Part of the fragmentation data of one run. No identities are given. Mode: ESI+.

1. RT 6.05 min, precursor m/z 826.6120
184.0738, 0.26; 459.2895, 0.01; 502.3285, 0.01; 627.5391, 0.01; 643.4781, 0.02; 767.4596, 0.01; 768.5547, 1.00; 781.5679, 0.02; 782.5706, 0.08; 808.5742, 0.03
808.6002, 0.02; 809.6276, 0.01; 823.9664, 0.02

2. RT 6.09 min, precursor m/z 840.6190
184.0735, 0.12; 782.5707, 1.00; 840.6237, 0.16

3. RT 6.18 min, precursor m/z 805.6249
124.9985, 0.01; 146.9824, 0.01; 184.0732, 0.22; 600.5192, 0.01; 621.4828, 0.01; 622.4915, 0.05; 645.4767, 0.01; 745.4880, 0.01; 746.4852, 0.05; 769.4807, 0.01
782.5723, 0.04; 783.5839, 0.01; 787.6210, 0.01; 805.6167, 1.00

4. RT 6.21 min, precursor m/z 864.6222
184.0735, 0.10; 806.5692, 1.00; 864.6243, 0.12

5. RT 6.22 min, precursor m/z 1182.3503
184.0723, 0.15; 717.5903, 1.00; 718.5936, 0.50; 719.6074, 0.02; 727.5776, 0.02; 729.5830, 0.15; 730.5754, 0.05; 730.6027, 0.05; 732.5498, 0.05; 733.5542, 0.06
751.5684, 0.17; 751.6101, 0.02; 752.5714, 0.07; 752.6024, 0.02; 790.6051, 0.03; 804.5533, 0.02; 806.5658, 0.70; 807.5731, 0.28; 808.5648, 0.05; 808.5902, 0.03
809.5701, 0.02; 826.6098, 0.01; 828.5571, 0.15; 829.5262, 0.02; 829.5907, 0.03; 830.5566, 0.01; 1134.3921, 0.01; 1182.3469, 0.23

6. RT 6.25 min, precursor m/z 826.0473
184.0725, 0.14; 185.0731, 0.01; 478.3111, 0.03; 478.3418, 0.06; 479.3159, 0.01; 479.3370, 0.05; 550.3119, 0.08; 550.3375, 0.06; 551.3190, 0.03; 623.5078, 0.03
624.5084, 0.08; 645.5050, 0.04; 697.4172, 0.02; 697.9330, 0.03; 698.4295, 0.02; 767.6030, 0.05; 782.5662, 0.03; 785.4581, 0.02; 802.5593, 0.02; 806.5630, 0.08
806.5890, 0.02; 806.6206, 0.01; 807.5622, 0.01; 807.5836, 0.04; 808.5718, 0.05; 823.3997, 0.02; 826.0491, 1.00

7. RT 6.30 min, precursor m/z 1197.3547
125.0000, 0.03; 184.0726, 0.25; 478.3203, 0.07; 496.3330, 0.08; 526.3331, 0.08; 746.4830, 0.03; 758.5615, 0.10; 760.5832, 0.02; 780.5538, 0.08; 781.5927, 0.02
782.5651, 1.00; 783.5644, 0.18; 784.5985, 0.04; 794.5701, 0.03; 795.6267, 0.02; 796.5757, 0.06; 804.5590, 0.16; 805.5435, 0.04; 806.5659, 0.39; 806.6059, 0.03
807.5814, 0.09; 820.5706, 0.05; 828.5618, 0.04; 829.5709, 0.06; 830.5400, 0.02; 832.5891, 0.06; 854.5537, 0.02; 1197.3699, 0.03

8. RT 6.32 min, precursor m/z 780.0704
184.0733, 0.48; 185.0765, 0.06; 186.0788, 0.01; 597.4833, 0.01; 721.4805, 0.02; 758.5699, 0.67; 759.5736, 1.00; 760.5753, 0.46; 761.5814, 0.01

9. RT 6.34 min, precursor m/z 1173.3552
184.0739, 0.07; 758.5698, 0.21; 759.5675, 0.04; 780.5530, 0.03; 781.5599, 0.03; 782.5670, 1.00; 783.5743, 0.16; 784.5679, 0.01; 794.6022, 0.01; 796.5837, 0.01
804.5535, 0.05; 805.5490, 0.07; 806.5690, 0.18; 807.5713, 0.02; 1173.3486, 0.06

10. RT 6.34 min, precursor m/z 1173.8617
184.0725, 0.11; 758.5676, 0.35; 759.5743, 0.11; 760.5707, 0.02; 780.5599, 0.04; 781.5536, 0.02; 782.5695, 1.00; 783.5716, 0.46; 784.5723, 0.04; 804.5515, 0.01
805.5489, 0.03; 806.5681, 0.19; 807.5723, 0.10; 808.5815, 0.11; 830.5833, 0.01; 831.5674, 0.02; 832.5894, 0.03

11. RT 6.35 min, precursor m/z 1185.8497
184.0721, 0.23; 758.5703, 0.54; 759.5513, 0.09; 760.5846, 0.06; 780.5362, 0.03; 780.5652, 0.07; 781.5576, 0.11; 782.5690, 1.00; 783.5663, 0.33; 783.5997, 0.06
784.5643, 0.08; 796.5945, 0.05; 804.5627, 0.13; 805.5393, 0.06; 805.5513, 0.03; 805.5906, 0.04; 806.5569, 0.18; 806.5839, 0.21; 807.5573, 0.18; 807.5845, 0.09
808.5830, 0.39; 809.5846, 0.04; 830.5590, 0.18; 831.5565, 0.05; 831.5801, 0.08; 832.5783, 0.19; 832.5956, 0.06; 1185.8617, 0.04

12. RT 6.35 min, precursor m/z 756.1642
86.0997, 0.02; 125.0039, 0.02; 184.0729, 1.00; 185.0774, 0.07; 729.5909, 0.03; 734.5922, 0.03; 738.5884, 0.01

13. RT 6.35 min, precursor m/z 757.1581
125.0025, 0.04; 184.0739, 1.00; 185.0742, 0.09; 186.0766, 0.06

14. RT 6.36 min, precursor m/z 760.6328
86.0977, 0.03; 125.0000, 0.05; 184.0733, 1.00; 185.0764, 0.57; 186.0780, 0.30; 497.3446, 0.02; 498.3456, 0.02; 577.5102, 0.01; 758.1358, 0.12

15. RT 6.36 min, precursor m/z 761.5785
124.9997, 0.01; 184.0735, 0.26; 185.0763, 0.11; 186.0777, 0.08; 187.0808, 0.01; 759.1392, 0.01; 761.5768, 1.00

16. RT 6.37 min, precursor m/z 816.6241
184.0734, 0.15; 758.5701, 1.00; 782.5688, 0.03; 783.5743, 0.02; 807.5710, 0.01; 808.5853, 0.04; 816.6186, 0.17

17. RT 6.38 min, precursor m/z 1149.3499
184.0733, 0.08; 758.5702, 1.00; 759.5746, 0.13; 760.5768, 0.01; 780.5520, 0.03; 781.5546, 0.03; 782.5698, 0.50; 783.5725, 0.06; 1149.3475, 0.02

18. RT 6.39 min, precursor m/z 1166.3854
184.0730, 0.05; 758.5704, 1.00; 759.5723, 0.10; 782.5700, 0.49; 783.5718, 0.05

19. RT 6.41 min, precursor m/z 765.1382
184.0715, 0.03; 313.2726, 0.01; 579.5358, 0.32; 580.5391, 0.36; 623.5014, 0.34; 624.5057, 1.00; 754.5601, 0.01; 758.5689, 0.03

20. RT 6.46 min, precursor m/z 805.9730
124.9987, 0.01; 184.0733, 0.70; 185.0768, 0.05; 623.5054, 0.03; 747.4970, 0.03; 747.5718, 0.03; 758.5658, 0.04; 759.5778, 0.06; 760.5790, 0.02; 782.5729, 0.01
783.5722, 0.03; 784.5843, 0.85; 785.5878, 1.00; 786.5871, 0.28

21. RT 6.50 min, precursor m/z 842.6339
184.0733, 0.11; 784.5861, 1.00; 842.6376, 0.17

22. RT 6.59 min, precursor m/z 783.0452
86.0968, 0.01; 124.9997, 0.03; 184.0733, 1.00; 185.0765, 0.04; 758.5669, 0.02; 759.5705, 0.02; 780.0495, 0.01; 780.5519, 0.02

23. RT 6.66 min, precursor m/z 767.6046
86.0970, 0.02; 124.9997, 0.02; 184.0730, 1.00; 185.0760, 0.20; 481.3477, 0.02; 526.3291, 0.02; 527.3327, 0.04; 625.5172, 0.04; 626.5217, 0.68; 734.5693, 0.03
765.1127, 0.04

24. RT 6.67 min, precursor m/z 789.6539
124.9994, 0.01; 146.9782, 0.02; 184.0726, 0.58; 185.0775, 0.03; 186.0786, 0.03; 187.0833, 0.01; 547.4192, 0.01; 606.4979, 0.04; 606.5233, 0.01; 623.5092, 0.01
713.5897, 0.02; 729.2594, 0.02; 730.4819, 0.24; 731.6029, 1.00; 734.5658, 0.01; 747.4922, 0.02; 766.5734, 0.02; 771.6398, 0.03; 772.5757, 0.08; 775.6238, 0.01
777.6022, 0.01; 782.5683, 0.02; 784.5878, 0.09; 785.5713, 0.03; 789.6470, 0.44

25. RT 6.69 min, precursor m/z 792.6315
124.9997, 0.03; 184.0733, 1.00; 526.3285, 0.04; 651.5341, 0.10; 734.5709, 0.56; 784.5873, 0.04; 790.0460, 0.04

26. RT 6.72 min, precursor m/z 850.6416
184.0728, 0.10; 792.5891, 1.00; 850.6406, 0.18

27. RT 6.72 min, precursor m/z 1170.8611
184.0727, 0.32; 731.6023, 0.19; 734.5705, 0.32; 735.5766, 0.28; 742.5829, 0.10; 760.5877, 1.00; 761.5897, 0.90; 762.5891, 0.42; 766.5621, 0.10; 768.5868, 0.45
769.5921, 0.31; 770.5893, 0.12; 772.5831, 0.31; 773.5939, 0.25; 782.5807, 0.12; 784.5819, 0.72; 785.5929, 0.60; 786.5894, 0.20; 792.5739, 0.11; 796.5832, 0.26
797.5994, 0.10; 808.5867, 0.22; 809.6021, 0.12; 810.5992, 0.50; 811.6022, 0.53; 812.6124, 0.27; 813.6086, 0.10; 1170.8540, 0.91

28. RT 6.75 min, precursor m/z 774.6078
184.0735, 0.56; 185.0763, 0.13; 186.0774, 0.06; 292.3006, 0.02; 385.2741, 1.00; 390.2779, 0.42; 508.2830, 0.07; 633.5250, 0.31; 756.5340, 0.04; 760.5851, 0.07
761.5845, 0.05; 762.5966, 0.04; 769.5967, 0.04; 770.5967, 0.05; 772.5870, 0.08

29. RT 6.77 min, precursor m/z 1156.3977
184.0734, 0.11; 734.5701, 0.07; 735.5637, 0.01; 742.5693, 0.02; 757.6234, 0.34; 758.5752, 0.29; 758.6273, 0.15; 759.5779, 0.04; 760.5831, 1.00; 761.5881, 0.16
762.5936, 0.02; 768.5916, 0.08; 769.5903, 0.04; 770.5977, 0.01; 782.5667, 0.04; 783.5618, 0.04; 784.5836, 0.09; 785.5845, 0.02; 790.5684, 0.01; 791.5707, 0.02
792.5900, 0.10; 793.5919, 0.02; 794.6027, 0.02; 810.6064, 0.03

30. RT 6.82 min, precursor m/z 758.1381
86.0974, 0.01; 125.0000, 0.02; 184.0737, 1.00; 185.0759, 0.04; 739.6121, 0.01

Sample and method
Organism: Homo sapiens
Run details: time: baseline; treatment: before aromatase inhibitor therapy; method: positive mode; material: serum; clinical group: no significant arthralgia, stayed on therapy
Dataset: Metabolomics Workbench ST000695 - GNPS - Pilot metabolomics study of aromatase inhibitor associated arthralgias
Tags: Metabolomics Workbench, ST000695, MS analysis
